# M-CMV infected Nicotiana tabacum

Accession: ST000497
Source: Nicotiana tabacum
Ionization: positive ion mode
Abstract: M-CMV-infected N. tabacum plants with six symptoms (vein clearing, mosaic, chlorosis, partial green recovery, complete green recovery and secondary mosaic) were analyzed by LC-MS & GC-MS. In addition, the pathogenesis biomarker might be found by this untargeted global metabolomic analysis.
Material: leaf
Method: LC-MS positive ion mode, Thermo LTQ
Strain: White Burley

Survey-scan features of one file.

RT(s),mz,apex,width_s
59,217.2,2.5e4,3
59,174.1,2.2e4,3
59,218.2,1.3e4,3
59,86.0,9.5e3,3
60,139.1,1.5e4,24
60,208.1,1.3e4,4
60,346.1,9.5e3,2
62,189.2,2.2e4,3
62,192.2,1.9e4,3
62,194.2,1.2e4,3
63,281.1,7.9e3,14
63,427.0,3.4e4,2
63,278.5,2.4e4,6
63,238.2,1.4e4,3
64,338.2,1.1e4,3
64,729.8,9.0e3,1
65,447.9,3.3e4,3
65,515.4,1.6e4,2
65,243.0,1.3e4,3
65,447.3,7.6e3,4
65,254.1,9.8e3,3
65,303.5,7.8e3,5
66,518.1,7.5e3,2
66,142.2,2.0e4,3
66,228.1,8.6e3,2
66,226.0,2.4e4,3
66,403.0,1.9e4,3
66,511.0,1.8e4,2
66,608.1,1.5e4,3
66,477.0,9.0e3,3
67,107.1,2.6e4,3
67,510.1,2.3e4,3
67,432.1,9.9e3,3
67,513.2,9.8e3,3
67,237.1,8.6e3,5
67,430.8,3.9e4,2
67,169.0,3.3e4,4
67,402.6,2.3e4,3
67,175.1,1.9e4,3
67,607.9,9.6e3,3
67,263.2,9.3e3,5
68,358.0,1.0e4,3
68,162.3,9.8e3,4
68,252.1,8.2e3,5
68,114.1,4.2e4,2
68,215.2,2.3e4,2
69,229.3,1.8e4,2
69,220.1,8.4e3,3
69,286.3,1.3e4,2
69,206.1,1.1e4,5
69,344.2,8.4e3,2
69,314.1,1.4e4,2
69,308.3,1.1e4,3
69,231.2,1.1e4,3
69,624.2,7.6e3,2
70,106.0,1.8e4,4
70,591.1,1.1e4,2
70,323.9,3.7e4,11
70,589.0,3.3e4,2
70,196.0,1.8e4,5
70,638.2,1.0e4,1
70,423.1,8.5e3,1
71,236.0,1.4e4,3
71,323.2,8.5e3,3
72,235.8,1.7e4,4
72,247.1,9.4e3,9
72,305.0,9.4e3,2
72,362.3,7.9e3,6
72,515.4,1.6e4,2
72,309.6,9.9e3,3
72,392.2,7.7e3,3
72,292.1,9.1e3,2
72,236.9,8.7e3,8
72,337.8,8.6e3,3
73,360.9,2.9e4,4
73,436.1,2.3e4,5
73,238.5,1.7e4,3
73,363.0,1.3e4,6
73,110.2,1.1e4,5
73,552.7,9.5e3,5
73,440.3,3.6e4,7
73,354.6,2.4e4,2
74,110.9,1.9e4,9
74,239.0,1.7e4,3
74,226.1,1.0e4,5
74,360.3,9.0e3,1
74,646.7,1.1e4,4
75,874.7,1.3e4,5
75,536.0,1.2e4,6
75,537.0,7.8e3,5
75,406.9,3.9e4,5
75,80.2,1.8e4,4
75,190.2,1.6e4,4
75,160.2,1.5e4,5
75,449.8,1.1e4,3
75,522.2,9.5e3,4
75,632.8,8.0e3,5
75,224.9,3.4e4,2
75,258.1,2.1e4,2
75,363.9,1.4e4,4
75,175.1,1.2e4,5
75,518.6,8.1e3,2
76,159.1,3.0e4,20
76,401.1,2.8e4,2
76,352.3,1.8e4,2
76,316.2,1.4e4,2
76,615.0,1.3e4,5
76,259.1,7.8e3,3
77,630.8,9.0e3,5
77,96.1,2.4e4,3
77,341.4,9.6e3,2
77,227.1,1.9e4,3
77,344.3,1.0e4,2
77,237.1,8.2e3,5
78,357.2,3.5e4,1
78,245.2,1.7e4,2
78,339.0,1.2e4,2
78,309.7,7.8e3,5
79,234.1,2.9e4,4
79,266.9,2.8e4,1
79,321.2,1.4e4,3
79,366.1,1.4e4,1
79,320.3,1.1e4,3
79,338.3,1.0e4,2
79,447.2,8.5e3,2
79,107.0,4.1e4,2
79,322.1,1.8e4,2
79,290.1,1.7e4,3
79,289.2,1.4e4,2
79,206.1,3.1e4,3
79,129.1,2.3e4,3
79,288.1,1.5e4,3
79,178.1,8.7e3,15
80,259.1,4.2e4,3
80,214.3,2.3e4,2
80,221.1,1.6e4,3
80,220.2,1.2e4,2
80,274.2,1.1e4,4
80,309.3,9.0e3,9
80,249.2,2.0e4,3
81,315.0,2.4e4,2
81,316.0,8.9e3,2
81,459.4,8.5e3,2
81,416.0,4.3e4,2
81,377.5,3.4e4,3
81,244.0,1.3e4,2
81,464.1,1.3e4,2
81,317.1,1.2e4,2
81,477.1,1.1e4,2
81,286.2,9.2e3,2
81,424.2,8.3e3,2
81,366.4,2.5e4,3
81,270.1,2.3e4,2
81,801.0,1.7e4,2
81,82.8,1.5e4,2
81,789.9,1.1e4,1
81,470.1,1.1e4,2
81,610.3,1.0e4,2
81,318.1,9.6e3,2
81,609.3,8.7e3,2
81,611.3,7.8e3,4
81,612.5,7.5e3,2
82,208.2,2.3e4,2
82,374.1,1.5e4,3
82,363.0,2.4e4,1
82,303.6,1.8e4,2
82,375.1,1.4e4,2
82,241.2,1.1e4,17
82,459.9,7.9e3,3
83,142.1,2.2e4,2
83,190.2,1.9e4,2
83,267.2,4.1e4,2
83,551.0,2.7e4,2
83,113.0,2.5e4,2
83,261.9,2.1e4,2
83,542.2,1.7e4,1
83,177.1,1.6e4,4
83,511.0,9.9e3,2
83,673.0,9.8e3,2
83,243.3,7.7e3,7
84,440.7,2.1e4,4
84,441.2,1.5e4,3
84,248.1,1.3e4,3
84,442.1,8.8e3,2
84,260.2,7.8e3,6
84,255.4,1.1e4,4
85,330.2,2.5e4,2
85,261.2,2.0e4,2
85,395.2,1.4e4,4
85,119.0,3.5e4,2
85,141.1,1.6e4,3
85,353.8,1.5e4,2
85,343.2,1.3e4,2
85,325.0,1.1e4,4
85,322.5,8.3e3,5
86,322.2,1.3e4,4
86,314.1,8.7e3,3
86,168.1,4.3e4,4
86,221.2,1.7e4,2
86,684.1,7.6e3,2
87,236.1,2.0e4,2
87,296.1,1.0e4,4
87,188.0,3.5e4,2
87,204.2,3.0e4,9
87,286.3,2.2e4,2
87,324.1,1.7e4,4
87,303.5,1.4e4,4
87,291.3,1.4e4,2
87,197.0,1.3e4,15
87,344.1,1.1e4,2
87,253.1,9.9e3,4
87,231.2,7.6e3,7
87,319.0,2.4e4,2
87,228.1,2.0e4,2
87,229.1,8.8e3,5
88,263.0,3.2e4,2
88,410.0,3.2e4,2
88,123.1,1.9e4,3
88,216.1,1.5e4,4
88,308.0,1.0e4,4
88,176.1,4.2e4,2
89,166.1,2.9e4,3
89,475.4,1.2e4,2
89,254.1,7.6e3,3
90,284.1,1.0e4,3
91,368.1,1.8e4,2
91,421.1,1.5e4,3
91,456.3,1.4e4,2
91,514.0,1.3e4,2
91,461.3,1.2e4,3
91,590.3,4.5e4,2
91,327.0,2.7e4,2
91,587.1,2.4e4,3
91,501.7,1.8e4,2
91,252.1,1.6e4,2
91,333.2,1.6e4,2
91,647.8,1.4e4,1
91,218.1,1.3e4,3
91,525.0,1.2e4,3
91,913.0,1.1e4,2
91,457.4,8.3e3,2
91,371.1,1.9e4,2
91,322.1,1.5e4,2
91,369.1,1.1e4,2
91,323.3,9.8e3,5
91,529.4,8.3e3,2
91,292.2,8.2e3,3
91,373.0,7.9e3,2
91,777.7,7.5e3,2
92,263.1,2.9e4,2
92,219.1,1.6e4,3
92,346.2,1.5e4,3
92,347.5,1.5e4,3
92,475.6,1.4e4,2
92,587.3,1.4e4,3
92,337.3,1.1e4,3
92,367.3,8.5e3,3
92,410.1,1.6e4,3
92,323.9,1.5e4,8
92,86.1,8.9e3,3
93,305.1,1.5e4,9
93,300.2,1.2e4,4
93,229.2,1.1e4,2
94,451.0,2.8e4,2
94,446.1,2.0e4,2
94,404.0,1.7e4,2
94,306.2,1.0e4,2
94,236.1,9.4e3,6
94,314.1,8.4e3,2
94,680.2,1.6e4,2
94,302.2,1.1e4,2
96,189.1,1.2e4,18
96,294.2,1.0e4,4
96,257.2,8.2e3,3
97,310.1,8.1e3,8
97,366.2,1.3e4,2
97,240.2,1.1e4,2
97,328.2,8.9e3,2
98,474.3,2.2e4,4
98,226.1,1.5e4,3
98,249.2,1.2e4,3
99,374.1,1.8e4,4
99,230.2,1.2e4,3
99,221.2,1.6e4,2
99,267.1,1.1e4,2
99,191.1,9.8e3,5
100,95.5,3.3e4,6
100,160.2,1.5e4,21
100,365.5,1.2e4,4
101,320.1,3.6e4,2
101,213.0,2.2e4,2
101,322.4,1.9e4,2
101,270.1,1.9e4,2
101,212.1,1.7e4,2
101,459.1,1.1e4,2
101,272.2,9.0e3,16
101,458.2,8.4e3,2
101,250.2,3.5e4,2
101,238.0,2.9e4,2
101,328.2,1.2e4,3
101,275.2,9.8e3,3
101,333.1,9.2e3,2
101,478.2,8.3e3,4
102,326.3,9.6e3,3
102,284.2,8.0e3,5
104,358.2,1.5e4,2
104,162.1,1.6e4,19
105,243.3,2.4e4,2
105,282.2,2.0e4,3
105,485.6,1.1e4,1
105,224.1,1.1e4,12
105,392.1,1.3e4,5
106,95.6,3.8e4,3
106,287.1,2.6e4,13
106,290.2,1.2e4,3
106,179.2,1.3e4,17
106,262.2,8.6e3,2
106,270.1,3.1e4,2
106,303.5,1.7e4,7
106,275.2,1.2e4,2
106,128.0,9.2e3,3
107,318.1,1.2e4,2
107,236.1,1.1e4,7
109,242.2,4.1e4,2
109,439.1,3.4e4,3
109,319.1,1.2e4,2
109,462.1,7.7e3,5
109,190.1,2.2e4,2
109,237.0,2.1e4,4
109,324.0,9.2e3,8
110,286.3,1.6e4,7
110,144.1,1.4e4,11
110,301.3,1.3e4,10
110,464.3,1.0e4,2
111,201.0,2.6e4,5
111,374.2,1.9e4,2
111,536.2,1.0e4,7
111,219.2,8.7e3,4
112,282.2,2.0e4,2
112,364.0,1.3e4,4
112,298.2,1.0e4,2
113,303.4,3.6e4,3
113,244.0,2.6e4,3
113,485.6,2.5e4,2
113,521.3,2.3e4,2
113,305.2,2.3e4,4
113,258.1,1.4e4,2
113,457.2,9.9e3,4
113,369.2,7.9e3,4
113,523.3,7.5e3,2
113,247.0,2.6e4,2
113,451.1,2.6e4,2
113,744.3,1.9e4,1
113,246.1,1.5e4,2
113,745.3,1.5e4,2
113,446.2,1.0e4,4
113,370.3,1.0e4,2
113,520.1,9.6e3,2
113,245.2,9.6e3,2
113,368.1,9.5e3,2
114,343.3,4.4e4,1
114,251.2,3.5e4,1
114,194.2,2.7e4,3
114,342.2,1.9e4,3
114,450.0,1.6e4,2
114,193.1,1.2e4,3
114,741.4,1.0e4,1
114,447.2,9.0e3,3
114,257.1,9.0e3,5
114,170.2,4.0e4,2
114,337.3,2.0e4,4
114,449.0,1.0e4,2
114,537.2,7.6e3,6
114,339.1,3.2e4,2
114,338.0,2.7e4,3
114,296.0,1.5e4,4
114,336.1,1.3e4,2
114,462.2,1.0e4,2
114,262.2,8.5e3,2
115,714.0,2.8e4,2
115,297.0,2.3e4,2
115,120.1,1.5e4,2
115,250.1,1.4e4,3
115,556.1,1.2e4,2
115,249.1,9.9e3,8
115,430.3,9.3e3,2
115,549.3,9.1e3,2
115,289.2,8.0e3,6
115,330.3,3.7e4,2
115,239.1,1.9e4,3
115,226.2,1.2e4,3
115,300.0,9.0e3,3
116,225.2,2.7e4,3
116,298.2,2.1e4,2
116,449.3,1.0e4,2
116,227.2,8.2e3,3
116,100.1,1.6e4,3
116,219.1,1.1e4,4
117,206.1,3.3e4,6
117,221.2,1.5e4,5
